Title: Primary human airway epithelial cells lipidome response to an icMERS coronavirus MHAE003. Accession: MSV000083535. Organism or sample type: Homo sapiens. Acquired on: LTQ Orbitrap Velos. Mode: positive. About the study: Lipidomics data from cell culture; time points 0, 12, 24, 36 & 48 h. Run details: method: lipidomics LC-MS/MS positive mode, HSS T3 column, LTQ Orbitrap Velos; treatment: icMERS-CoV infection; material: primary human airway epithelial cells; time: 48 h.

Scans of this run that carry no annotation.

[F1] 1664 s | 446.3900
strong (>30%): 428.5051 429.4205 430.2565
medium (5-30%): 177.1500 345.3971 346.4269 355.4046 361.3979 383.4107 390.4580 400.4487 401.4878
weak (<5%): 306.0011 311.3781 342.2476 373.4325 410.8524

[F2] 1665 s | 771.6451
strong (>30%): 489.8489 630.8446 711.6636 728.7822 753.7925
medium (5-30%): 184.1890 386.3094 467.7196 582.2325 647.6481 659.7537 674.3583 699.7539 712.7080 713.7034 727.7350 733.7732 735.7708 738.6121 739.8839 754.8616 763.1405

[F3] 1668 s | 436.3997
strong (>30%): 97.1010 100.1117 106.9140 109.1011 110.1050 113.0598 116.9924 119.1520 123.1168 130.0555 137.0186 149.0818 151.1470 198.0220 216.1155 257.9695 259.8054 338.6509 361.2708 370.7519 418.3675 423.4198

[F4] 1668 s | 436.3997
strong (>30%): 389.9362 392.3506
medium (5-30%): 234.2901 249.7986 251.0716 280.0870 281.3475 308.3604 318.3434 348.8306 363.3804 364.7670 375.4480 377.7394 378.4172 388.9617 393.3549 399.9245 400.6574 401.6743 408.7318 416.7324

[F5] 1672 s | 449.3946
strong (>30%): 294.3152 295.3187
medium (5-30%): 337.2703 449.3963

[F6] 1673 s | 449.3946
strong (>30%): 337.3574 431.5019
medium (5-30%): 225.1815 239.2520 296.0322 351.3861 389.4537 391.4363 393.3584 413.4801 417.4960 430.6671 432.4797 433.2798
weak (<5%): 123.1215 403.4149

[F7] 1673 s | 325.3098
strong (>30%): 109.1011 123.1167 325.3073
medium (5-30%): 95.0855 97.1011 99.0804 107.0855 111.0804 111.1168 121.1011 129.0908 135.1165 137.1322 139.1114 149.1322 151.1479 157.1221 163.1478 165.1634 269.1530 289.2886 307.2987

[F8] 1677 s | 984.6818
strong (>30%): 199.2344 967.8438
medium (5-30%): 331.3427 359.3678 487.6814 503.4849 531.6398 719.7926 741.6697 966.3641 968.5321
weak (<5%): 375.3812 485.5707 720.8779

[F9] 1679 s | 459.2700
strong (>30%): 403.2035
medium (5-30%): 309.2791 347.1409 459.2660

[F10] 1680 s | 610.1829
strong (>30%): 285.0092 355.0694
medium (5-30%): 149.0447 167.0553 221.0839 239.0945 281.0508 299.0614 344.9762 400.9839 415.0359 418.9948

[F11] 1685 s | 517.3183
strong (>30%): 499.5394
medium (5-30%): 309.3281 377.3858 405.3112 427.1812 432.4150 437.6657 455.4532 457.5507 459.4519 460.5289 461.4626 471.5186 476.4763 481.5253 485.4859 498.6614 500.5932 509.0236
weak (<5%): 221.2099 415.4964 480.7689

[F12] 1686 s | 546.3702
strong (>30%): 459.3907 528.5820 529.4974
medium (5-30%): 461.4559 465.5415 483.3493 485.4373 486.4100 487.4594 488.6691 501.4418 510.5743 527.6322
weak (<5%): 387.4644 462.3956 475.2236 489.5960 500.4572 511.6209

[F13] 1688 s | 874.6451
strong (>30%): 311.3514 857.8407
medium (5-30%): 443.4119 689.8386 856.8627
weak (<5%): 311.9629

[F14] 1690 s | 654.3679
strong (>30%): 196.1921 637.5045
medium (5-30%): 195.0799 582.4006 583.0740 594.5150 595.5500 636.6439 645.3646
weak (<5%): 569.4641 638.5432

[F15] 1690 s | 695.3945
strong (>30%): 102.1278 637.3414
medium (5-30%): 353.1876 581.2787
weak (<5%): 695.3918

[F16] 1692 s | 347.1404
strong (>30%): 291.0781 347.1406

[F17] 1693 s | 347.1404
strong (>30%): 291.1526
medium (5-30%): 291.9881 329.3810
weak (<5%): 206.2015 207.2530

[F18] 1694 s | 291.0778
strong (>30%): 123.1152 137.0926 263.1952 274.3415
medium (5-30%): 123.9368 125.1052 194.2411 204.8509 220.1564 232.1331 262.3032 263.8635

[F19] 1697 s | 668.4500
strong (>30%): 210.2253 613.4166
medium (5-30%): 138.1319 210.8817 526.7516 534.3052 594.6201 595.6505 601.6418 650.4444 651.5959
weak (<5%): 567.7675

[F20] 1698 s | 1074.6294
strong (>30%): 549.5717 833.7618
medium (5-30%): 973.7289 987.9166 989.8687
weak (<5%): 834.8448 1016.8533 1057.4153

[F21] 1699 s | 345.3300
strong (>30%): 327.3809 328.3108
medium (5-30%): 125.1433 135.1528 149.1354 177.1061 191.1797 205.1997 219.2149 233.2154 261.3236 275.3426 285.3537 326.7107
weak (<5%): 97.1124 139.1051 288.3349 303.3412

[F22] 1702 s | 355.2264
strong (>30%): 299.2537 337.3807
medium (5-30%): 103.1178 109.1453 175.1554 267.1873 295.3607 338.3861
weak (<5%): 137.1471 176.1791 281.2320 319.3762

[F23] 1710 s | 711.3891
strong (>30%): 595.6593 653.5557
medium (5-30%): 594.7567 596.7146 613.7574 651.5916 652.7169 674.8606 692.8347 693.7966 694.6769
weak (<5%): 637.6259

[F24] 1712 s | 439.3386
strong (>30%): 383.3840 421.5154
medium (5-30%): 197.2066 313.3438 323.3412 337.1158 341.3934 365.4205 367.4448 380.3912 381.4213 407.4862 422.5028
weak (<5%): 191.2475 253.3009 382.3889

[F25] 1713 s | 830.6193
strong (>30%): 813.8369
medium (5-30%): 443.4990 812.8501
weak (<5%): 814.4861

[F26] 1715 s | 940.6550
strong (>30%): 199.1833 227.2658 566.3132 923.6929
medium (5-30%): 340.0767 584.3541
weak (<5%): 487.4578

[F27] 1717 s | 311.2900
strong (>30%): 123.1351 125.1005 138.9094 143.1498 255.2605 294.3503
medium (5-30%): 109.8740 135.1764 171.1600 254.2950 283.1993

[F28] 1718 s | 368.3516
strong (>30%): 340.3572 368.3547
medium (5-30%): 95.0855 109.1012 326.3412

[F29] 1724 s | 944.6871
strong (>30%): 199.2056 684.7891 926.7286 927.9183
medium (5-30%): 243.2898 271.3362 283.3376 359.3116 375.3340 403.4910 568.4774 683.9042 685.8347 782.8877 830.8660 857.7874 859.8208 860.6649 881.7351 886.9299 908.2072 909.5126

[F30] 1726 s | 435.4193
strong (>30%): 125.1313 137.1703 149.1796 323.1750 375.4522 379.4570 389.6836
medium (5-30%): 127.1028 237.2816 277.3443 309.3473 321.4001

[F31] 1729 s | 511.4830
strong (>30%): 427.4153 493.5214 494.5709
medium (5-30%): 255.1981 257.2242 311.3228 361.3833 385.4138 413.4498 423.4940 426.3742 438.4639 450.4676 451.4968 452.3217 453.4320 455.4865 469.5064 475.6667 476.5629 479.5468 502.9219

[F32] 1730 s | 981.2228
strong (>30%): 716.8043 717.7322 963.8806
medium (5-30%): 287.0345 703.4202 715.8315 718.5981 841.2518 856.8749 875.0575 879.8353 883.8124 893.7780 895.1129 895.8649 896.7789 897.5992 921.6814 923.9574 944.7814 945.6952 962.9023

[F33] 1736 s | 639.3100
strong (>30%): 594.6071
medium (5-30%): 393.2238 394.2013 526.4103 582.4611 583.4390 621.6979
weak (<5%): 395.2187 579.5895

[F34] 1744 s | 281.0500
strong (>30%): 109.1259 141.1373 182.2125 205.2510 206.1609 207.1730 238.2876 245.2704
medium (5-30%): 155.1998 169.1484 184.1956 194.8788 225.1648

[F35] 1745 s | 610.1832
strong (>30%): 355.0698
medium (5-30%): 149.0448 167.0553 221.0842 239.0947 281.0511 285.0094 299.0616 344.9761 400.9844 415.0361 418.9952
weak (<5%): 297.2788

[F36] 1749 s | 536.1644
strong (>30%): 149.0448 281.0509 299.0615 415.0361
medium (5-30%): 167.0553 221.0841 223.0633 239.0948 341.0177 344.9760 359.0281

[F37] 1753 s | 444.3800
strong (>30%): 386.4510 426.4861
medium (5-30%): 185.2346 206.2567 223.1564 224.2314 318.2589 325.2826 360.3005 381.2736 384.3314 387.3619 388.3839 399.4890 427.4964
weak (<5%): 371.3543

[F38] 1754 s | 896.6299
strong (>30%): 879.8109
medium (5-30%): 459.4202 487.4964 503.5922 531.5066 711.9321 809.8853 837.8597 878.7570
weak (<5%): 811.7251

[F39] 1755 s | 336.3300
strong (>30%): 138.1618 178.2095
medium (5-30%): 121.1147 150.0525 217.2596 250.7621

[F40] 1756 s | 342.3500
strong (>30%): 281.2911 325.3982
medium (5-30%): 83.0603 109.1476 123.1456 166.2108 250.0865 257.3205 280.0749 301.0919 323.8225

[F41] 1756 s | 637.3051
strong (>30%): 637.3055
medium (5-30%): 449.1494 581.2432
weak (<5%): 215.1432 239.0470 271.2061 369.1826 450.1526 525.1815 582.2475

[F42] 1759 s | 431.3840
strong (>30%): 228.2672 244.1912
medium (5-30%): 163.2060 173.1425 175.1684 181.2115 193.2346 198.1965 209.2053 211.1869 226.2457 227.2086 244.9200 321.0498 343.1503 413.4023

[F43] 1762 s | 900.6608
strong (>30%): 199.2547 227.2812
medium (5-30%): 331.2865 359.3863 715.9789 882.8657 883.9495
weak (<5%): 243.2193 271.2456

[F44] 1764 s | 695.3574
strong (>30%): 597.7792 639.6105 676.7650 677.6779 678.7457
medium (5-30%): 341.2251 475.4522 511.5983 575.6136 593.7810 608.7565 631.7439 634.6425 635.7015 636.6843 637.6653 638.8076 651.8860 659.7828 660.7703 662.7606 686.1116

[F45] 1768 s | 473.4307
strong (>30%): 244.2816 417.4110 456.4461
medium (5-30%): 237.1703 347.3228 362.4374 370.6983 388.2390 389.2423 414.4252 415.5074 416.4176 427.4923 429.6648 431.4315 438.5170 441.4286 443.4447 454.7034 464.2702
weak (<5%): 281.3305 457.2775

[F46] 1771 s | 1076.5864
strong (>30%): 1059.8270
medium (5-30%): 325.3510 341.3584 569.4585 609.6320 625.6427 741.7155 755.6595 759.7155 775.7917 909.8936 947.8091 1003.7119 1041.8607
weak (<5%): 285.2699 475.4676 611.5664 985.8452

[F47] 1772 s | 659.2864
strong (>30%): 285.2255 529.3676 530.4048
medium (5-30%): 191.2015 286.2113 341.3862 641.7623
weak (<5%): 528.0800

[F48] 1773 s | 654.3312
strong (>30%): 596.5891 598.6129 609.6611 636.0134 636.7052 637.5588
medium (5-30%): 420.0057 449.7592 461.7699 484.4548 553.3815 569.3398 575.8105 582.3408 591.7464 594.7485 597.5424 608.7531 618.7187 619.5018 622.6385 638.3968

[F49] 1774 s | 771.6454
strong (>30%): 630.6869 686.7273 712.7556 713.8278 753.7152 754.6547
medium (5-30%): 184.1355 431.3608 487.4036 501.4147 627.4264 631.6410 648.8232 651.3921 659.6581 669.7725 673.8395 707.8647 711.8475 728.7357 735.6084 736.9299

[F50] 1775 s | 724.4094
strong (>30%): 625.7395 626.6924 637.5872 681.7112 705.9381 706.7278
medium (5-30%): 184.1006 453.5043 551.7010 599.6671 600.6910 601.5977 603.8558 639.5725 663.9015 664.7034 665.7356 666.7322 678.6146 679.6863 690.5977 707.7925

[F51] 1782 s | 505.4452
strong (>30%): 393.4523
medium (5-30%): 281.3380 394.1954

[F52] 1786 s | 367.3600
strong (>30%): 123.1306 151.1188 165.2094 240.2944 254.1414 255.2689 283.3436 297.3717 325.3740 331.3879
medium (5-30%): 111.1290 125.1415 137.1734 171.2061 191.2455 193.2266 198.2354 235.2743 239.3005 279.3493 309.2964 323.3813

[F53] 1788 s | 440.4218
strong (>30%): 382.4136 422.5076 423.4612
medium (5-30%): 355.4174 383.3712 384.4237 404.4356 421.7013

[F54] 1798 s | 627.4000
strong (>30%): 228.2840 363.4334 542.4642 567.5012 569.5292 583.4244 609.6872 610.8019 618.5360
medium (5-30%): 199.2133 312.2483 315.2989 446.3649 514.6840 524.7878 525.6353 526.5005 552.8336 565.3198 571.6443 580.2836 608.6571

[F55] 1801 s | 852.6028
strong (>30%): 199.1982 227.2248
medium (5-30%): 487.5125 835.0133 835.8029
weak (<5%): 227.9579

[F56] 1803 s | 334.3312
strong (>30%): 299.3651
medium (5-30%): 101.1393 109.0980 137.1458 149.1921 170.0651 171.2172 247.3018 257.2812 274.2993

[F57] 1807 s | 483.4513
strong (>30%): 255.2413 465.5104 466.5486
medium (5-30%): 227.2417 394.8092 409.1494 419.6900 423.4492 424.4672 425.4735 427.4693 437.4337 439.4645 440.5355 447.5360 464.6803 467.5699
weak (<5%): 343.4239 398.7242 410.2053 429.5227 474.9009

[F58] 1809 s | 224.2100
strong (>30%): 124.1527
medium (5-30%): 113.1475 127.1348 153.0452 206.2591 207.2559
weak (<5%): 154.1868

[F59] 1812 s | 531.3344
strong (>30%): 475.2604
medium (5-30%): 309.1618 418.2924 419.1967 441.2547 443.2369
weak (<5%): 401.1877

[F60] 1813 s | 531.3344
strong (>30%): 475.4096
medium (5-30%): 513.6031

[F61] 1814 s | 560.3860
strong (>30%): 473.4123 516.4445 541.6850 542.5875 543.5208
medium (5-30%): 383.4020 455.6653 475.6677 497.3860 499.8583 500.6891 501.5824 502.5418 503.4609 504.3972 514.7731 515.5439 517.5140 524.5151 525.6476 528.5925 551.1709

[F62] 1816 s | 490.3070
strong (>30%): 472.5304 473.5096
medium (5-30%): 378.4421 416.4562 427.4123 434.4226 445.5069 455.4988
weak (<5%): 393.6662

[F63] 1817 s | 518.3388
strong (>30%): 417.2185 473.2815
medium (5-30%): 361.1562
